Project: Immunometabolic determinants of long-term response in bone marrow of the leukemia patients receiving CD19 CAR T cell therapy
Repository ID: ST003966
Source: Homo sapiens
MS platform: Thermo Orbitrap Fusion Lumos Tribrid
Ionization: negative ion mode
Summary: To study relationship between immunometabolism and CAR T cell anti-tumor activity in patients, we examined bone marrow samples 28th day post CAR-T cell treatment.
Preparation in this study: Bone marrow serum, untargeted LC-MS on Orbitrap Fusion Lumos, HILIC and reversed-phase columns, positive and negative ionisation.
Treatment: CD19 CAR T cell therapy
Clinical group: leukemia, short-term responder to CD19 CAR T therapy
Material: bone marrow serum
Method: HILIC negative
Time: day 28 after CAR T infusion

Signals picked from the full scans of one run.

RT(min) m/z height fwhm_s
7.20 167.952 8.5e4 6
7.20 173.009 8.3e4 7
7.20 432.954 8.2e4 5
7.21 326.146 9.6e5 4
7.21 255.072 3.1e5 10
7.21 155.002 2.2e5 2
7.21 228.085 2.1e5 5
7.21 211.059 2.0e5 11
7.21 99.009 1.6e5 7
7.21 120.038 1.5e5 4
7.21 325.184 1.1e5 8
7.21 309.171 7.6e4 10
7.22 348.016 2.0e5 6
7.22 94.981 1.8e5 21
7.22 89.029 1.1e5 5
7.22 222.099 8.0e4 4
7.22 145.051 7.7e4 12
7.23 75.009 7.4e5 24
7.23 119.017 6.5e5 23
7.23 293.176 5.0e5 9
7.23 88.004 3.4e5 6
7.23 268.067 2.7e5 4
7.23 142.051 2.4e5 5
7.23 245.984 1.9e5 5
7.23 236.105 1.4e5 7
7.23 367.105 1.4e5 6
7.23 401.076 1.3e5 6
7.23 151.026 1.1e5 10
7.23 145.014 1.0e5 7
7.23 242.176 9.7e4 8
7.23 282.111 9.0e4 5
7.23 322.114 7.7e4 4
7.24 359.120 9.7e5 5
7.24 103.004 4.4e5 4
7.24 183.016 3.5e5 5
7.24 72.993 2.8e5 10
7.24 155.002 2.2e5 3
7.24 353.103 2.0e5 4
7.24 311.169 1.7e5 9
7.24 99.009 1.6e5 2
7.24 170.007 1.5e5 6
7.24 320.997 1.4e5 16
7.24 299.098 1.3e5 6
7.24 383.065 8.8e4 7
7.24 159.066 8.7e4 8
7.24 293.081 8.3e4 4
7.24 363.065 8.2e4 6
7.25 149.046 8.5e5 13
7.25 103.040 7.4e5 4
7.25 95.014 6.4e5 9
7.25 181.072 5.6e5 14
7.25 125.024 4.6e5 6
7.25 83.014 2.6e5 11
7.25 107.035 1.5e5 6
7.25 97.029 1.5e5 5
7.25 345.016 1.2e5 5
7.25 99.045 1.2e5 7
7.25 403.000 9.8e4 7
7.26 123.116 1.0e6 4
7.26 303.179 2.3e5 4
7.26 125.119 1.7e5 4
7.26 187.098 1.3e5 2
7.26 171.066 1.3e5 3
7.27 271.233 7.9e5 2
7.27 262.070 7.0e5 4
7.27 263.183 2.2e5 2
7.28 534.138 9.1e5 3
7.28 362.081 3.6e5 3
7.28 616.141 3.3e5 2
7.28 280.078 3.2e5 4
7.28 205.119 3.0e5 3
7.28 284.052 3.0e5 4
7.28 444.084 2.9e5 2
7.28 366.055 2.2e5 3
7.28 344.073 1.7e5 3
7.28 448.058 1.7e5 3
7.28 121.030 1.3e5 5
7.29 96.020 1.2e6 4
7.29 238.056 5.5e5 3
7.29 526.088 1.2e5 2
7.29 698.146 1.2e5 2
7.30 156.053 1.1e6 4
7.30 141.007 9.0e5 7
7.30 116.972 5.0e5 7
7.30 442.069 3.7e5 2
7.30 320.059 3.4e5 4
7.30 360.066 3.2e5 2
7.30 82.003 2.6e5 3
7.30 343.062 2.5e5 9
7.30 185.043 2.2e5 4
7.30 402.062 2.1e5 4
7.30 129.042 2.1e5 4
7.30 113.047 1.8e5 3
7.31 114.056 8.3e5 3
7.31 196.059 6.6e5 4
7.31 524.071 2.7e5 2
7.31 118.970 1.9e5 7
7.31 235.020 1.3e5 4
7.32 261.059 8.7e5 10
7.32 153.017 5.4e5 10
7.32 240.081 3.8e5 12
7.32 201.038 3.7e5 10
7.32 322.084 3.1e5 9
7.32 280.979 2.7e5 6
7.32 99.006 1.8e5 13
7.33 178.297 8.4e5 4
7.33 253.031 5.6e5 7
7.33 305.055 4.8e5 6
7.33 76.257 4.3e5 6
7.33 362.982 2.9e5 6
7.33 157.012 2.6e5 4
7.33 237.035 1.9e5 5
7.33 619.021 1.9e5 6
7.34 335.034 5.1e5 7
7.34 209.004 4.0e5 7
7.35 139.026 1.2e6 3
7.35 264.035 7.7e5 2
7.35 96.756 3.8e5 6
7.35 141.247 3.6e5 7
7.35 286.017 3.5e5 4
7.35 96.758 3.3e5 6
7.35 319.038 2.6e5 7
7.35 117.257 2.2e5 6
7.35 117.260 2.1e5 6
7.35 70.339 2.0e5 6
7.35 107.035 1.3e5 5
7.35 127.996 1.2e5 9
7.36 428.042 5.6e5 2
7.36 537.017 4.8e5 5
7.36 417.037 4.4e5 6
7.36 76.256 4.2e5 6
7.36 70.338 4.0e5 5
7.36 444.986 1.3e5 8
7.37 455.014 7.4e5 6
7.37 288.014 6.4e5 2
7.37 155.033 4.8e5 7
7.37 401.041 3.2e5 5
7.37 499.040 2.5e5 6
7.37 142.833 2.0e5 8
7.37 139.235 2.0e5 8
7.37 473.331 1.4e5 12
7.37 223.030 1.1e6 4
7.37 370.017 8.5e5 2
7.37 452.020 6.2e5 2
7.37 141.034 4.5e5 7
7.37 79.957 3.3e5 2
7.38 140.788 3.9e5 5
7.38 178.299 2.3e5 3
7.39 403.083 4.4e5 10
7.39 235.020 1.3e5 2
7.40 221.067 2.3e5 12
7.40 88.004 7.3e4 3
7.41 293.049 3.8e5 6
7.41 101.027 9.4e4 4
7.42 146.046 1.6e5 2
7.43 141.036 8.5e4 6
7.44 358.995 1.3e5 5
7.44 440.998 9.8e4 5
7.44 357.109 7.8e4 3
7.45 374.045 3.7e5 3
7.45 292.041 3.5e5 2
7.45 456.048 3.2e5 2
7.45 276.992 1.6e5 5
7.45 538.051 1.5e5 2
7.46 179.038 6.6e5 4
7.46 308.099 5.0e5 3
7.46 117.019 9.4e4 4
7.46 223.082 7.6e4 26
7.47 294.051 1.1e5 3
7.48 123.049 6.7e5 2
7.48 390.039 1.7e5 4
7.48 272.069 1.2e5 2
7.49 143.026 8.1e5 3
7.49 391.045 6.9e5 3
7.49 473.048 4.0e5 3
7.49 453.076 3.5e5 2
7.49 260.023 2.5e5 3
7.49 555.052 2.0e5 3
7.49 76.048 1.6e5 2
7.49 221.004 1.2e5 3
7.50 282.005 1.1e5 3
7.51 141.012 7.0e5 6
7.51 87.009 6.5e5 22
7.51 116.072 4.8e5 22
7.51 196.061 2.0e5 13
7.51 253.093 1.4e5 3
7.51 180.034 1.2e5 4
7.52 373.011 1.4e5 5
7.52 352.213 9.7e4 9
7.52 117.001 8.7e4 21
7.53 633.037 5.8e5 4
7.53 715.040 2.1e5 4
7.53 291.008 1.5e5 5
7.53 201.038 1.1e5 3
7.54 127.001 5.7e5 6
7.54 440.998 1.5e5 4
7.54 235.121 1.4e5 9
7.54 362.982 1.0e5 5
7.55 179.038 6.0e5 16
7.55 276.992 1.8e5 5
7.55 121.030 1.5e5 5
7.55 305.039 1.4e5 4
7.55 358.995 1.4e5 5
7.55 112.988 1.0e5 10
7.56 102.056 1.3e6 4
7.56 194.989 1.1e6 20
7.56 184.059 9.9e5 3
7.56 430.069 2.6e5 3
7.56 177.040 2.5e5 21
7.56 348.065 2.3e5 3
7.56 282.119 1.6e5 4
7.56 266.062 1.6e5 3
7.56 512.072 1.5e5 4
7.56 303.034 1.3e5 4
7.56 201.020 1.2e5 5
7.56 594.076 7.8e4 3
7.56 237.062 7.8e4 21
7.56 101.002 7.6e4 6
7.57 94.981 2.2e5 6
7.57 105.019 2.1e5 4
7.57 222.030 1.7e5 8
7.59 203.047 1.2e6 2
7.59 309.042 1.1e6 2
7.59 265.078 8.8e5 2
7.59 389.035 8.7e5 3
7.59 287.060 6.6e5 2
7.59 391.045 4.5e5 2
7.59 471.038 4.4e5 4
7.59 120.038 4.3e5 2
7.59 143.026 3.3e5 2
7.59 473.048 2.5e5 2
7.59 75.009 2.5e5 7
7.59 141.009 2.5e5 2
7.59 555.051 1.4e5 2
7.59 242.052 9.0e4 14
7.60 215.033 6.2e5 22
7.60 221.004 4.2e5 3
7.60 303.008 2.7e5 3
7.60 158.939 1.7e5 48
7.60 199.022 1.4e5 2
7.60 99.009 1.1e5 25
7.60 187.072 1.1e5 3
7.61 101.024 5.2e5 15
7.61 385.011 1.6e5 3
7.61 467.014 9.2e4 3
7.62 143.991 2.5e5 11
7.62 323.045 2.3e5 6
7.62 280.997 1.6e5 9
7.62 120.017 7.7e4 18
7.62 219.015 7.5e4 8
7.63 551.033 7.7e5 9
7.63 127.001 4.1e5 16
7.63 633.037 2.9e5 6
7.63 129.019 2.0e5 18
7.63 223.027 1.9e5 9
7.63 715.040 9.8e4 5
7.63 201.020 9.8e4 7
7.63 303.034 9.7e4 5
7.63 305.033 9.0e4 8
7.64 154.996 8.7e4 20
7.66 119.017 1.1e6 2
7.66 261.029 2.4e5 4
7.66 199.969 1.7e5 4
7.66 221.951 9.9e4 4
7.66 303.954 9.4e4 4
7.67 110.025 2.0e5 5
7.67 139.111 8.0e4 7
7.68 145.050 1.8e5 2
7.68 191.056 1.0e5 8
7.68 167.033 8.7e4 4
7.68 249.036 7.8e4 2
7.69 283.080 2.0e5 24
7.70 139.026 8.7e4 4
7.71 287.052 5.6e5 3
7.71 111.020 2.3e5 3
7.71 115.051 1.2e5 4
7.72 197.054 9.7e4 4
7.76 141.013 2.3e5 10
7.78 73.030 5.9e5 2
7.78 143.991 1.7e5 9
7.78 156.991 1.0e5 28
7.80 522.953 7.4e4 14
7.81 139.026 9.8e4 5
7.83 213.017 1.6e5 16
7.83 248.960 1.4e5 19
7.83 197.963 1.3e5 13
7.84 146.966 3.1e5 13
7.85 119.017 5.8e5 4
7.86 231.049 2.9e5 6
7.86 234.023 1.2e5 6
7.87 358.946 2.2e5 11
7.87 292.892 1.5e5 11
7.87 144.066 1.1e5 4
7.88 256.961 2.5e5 13
7.88 254.961 2.4e5 16
7.88 440.949 1.6e5 12
7.88 314.928 1.3e5 11
7.88 276.943 1.2e5 11
7.88 336.964 8.1e4 9
7.89 304.034 1.3e5 4
7.89 250.982 1.0e5 9
7.89 236.953 7.5e4 8
7.90 196.073 1.6e5 5
7.90 208.935 1.4e5 9
7.91 319.067 1.3e5 4
7.92 149.046 1.2e6 8
7.93 334.050 3.1e5 5
7.93 416.053 2.0e5 5
7.93 466.129 7.7e4 5
7.94 131.035 4.3e5 4
7.94 132.067 2.7e5 4
7.94 252.047 2.2e5 5
7.94 335.650 7.5e4 3
7.95 187.109 8.4e5 3
7.95 173.009 5.5e5 4
7.95 212.054 5.2e5 4
7.95 96.976 3.1e5 23
7.95 167.013 3.0e5 6
7.95 129.019 2.8e5 5
7.95 241.081 2.3e5 3
7.95 302.122 2.2e5 4
7.95 85.029 1.2e5 5
7.95 310.115 1.0e5 4
7.95 111.009 8.0e4 3
7.95 317.021 1.2e6 4
7.95 121.044 1.0e6 5
7.95 94.981 8.0e5 8
7.95 179.038 7.8e5 5
7.95 208.065 6.8e5 3
7.95 293.176 6.5e5 8
7.95 257.000 5.8e5 4
7.95 199.070 5.3e5 3
7.95 117.019 3.6e5 5
7.95 179.056 3.6e5 7
7.95 262.005 3.5e5 4
7.95 268.104 3.1e5 4
7.95 245.984 2.3e5 4
7.95 249.146 2.1e5 3
7.95 128.035 2.0e5 5
7.95 105.019 1.9e5 7
7.95 184.028 1.8e5 3
7.95 221.155 1.7e5 9
7.95 236.105 1.7e5 9
7.95 76.970 1.6e5 8
7.95 266.088 1.4e5 4
7.95 226.075 1.3e5 3
7.95 173.018 1.2e5 5
7.95 286.000 1.2e5 7
7.95 196.062 1.2e5 6
7.95 147.066 1.2e5 8
7.95 145.062 1.1e5 7
7.95 117.001 9.8e4 6
7.95 346.048 9.5e4 3
7.95 242.176 9.4e4 7
7.95 228.085 8.0e4 4
7.96 155.002 6.0e5 40
7.96 166.984 1.5e5 7
7.96 120.017 1.4e5 6
7.96 77.055 9.9e4 5
7.96 286.042 8.6e4 5
7.98 167.021 8.3e5 3
7.98 154.947 6.6e5 14
7.98 173.957 2.6e5 13
7.98 232.979 2.4e5 11
7.98 283.103 1.9e5 2
7.98 291.168 1.7e5 3
7.98 405.098 1.5e5 3
7.98 156.997 1.2e5 8
7.98 197.994 1.2e5 9
7.98 139.026 1.0e5 17
7.98 487.102 7.5e4 2
7.99 196.994 1.2e6 10
7.99 241.092 9.2e5 4
7.99 174.954 2.3e5 14
7.99 323.095 1.2e5 3
7.99 394.143 1.1e5 3
7.99 198.991 1.0e5 14
7.99 476.147 7.6e4 2
8.00 188.021 2.1e5 5
8.00 215.040 2.0e5 4
8.00 178.984 1.2e5 10
8.00 341.072 1.2e5 4
8.00 518.168 1.2e5 4
8.00 242.076 1.1e5 5
8.00 190.018 7.6e4 5
8.01 436.165 1.0e6 3
8.01 365.117 4.6e5 4
8.01 112.052 2.0e5 5
8.01 589.217 1.3e5 3
8.01 304.027 1.3e5 3
8.01 310.126 8.3e4 3
8.02 186.088 2.7e5 4
8.02 265.103 1.1e5 3
8.02 339.140 9.0e4 3
8.03 72.993 2.7e5 74
8.03 447.120 1.8e5 4
8.03 213.069 1.3e5 5
8.03 529.123 7.6e4 4
8.04 294.068 3.6e5 5
8.04 376.072 2.9e5 5
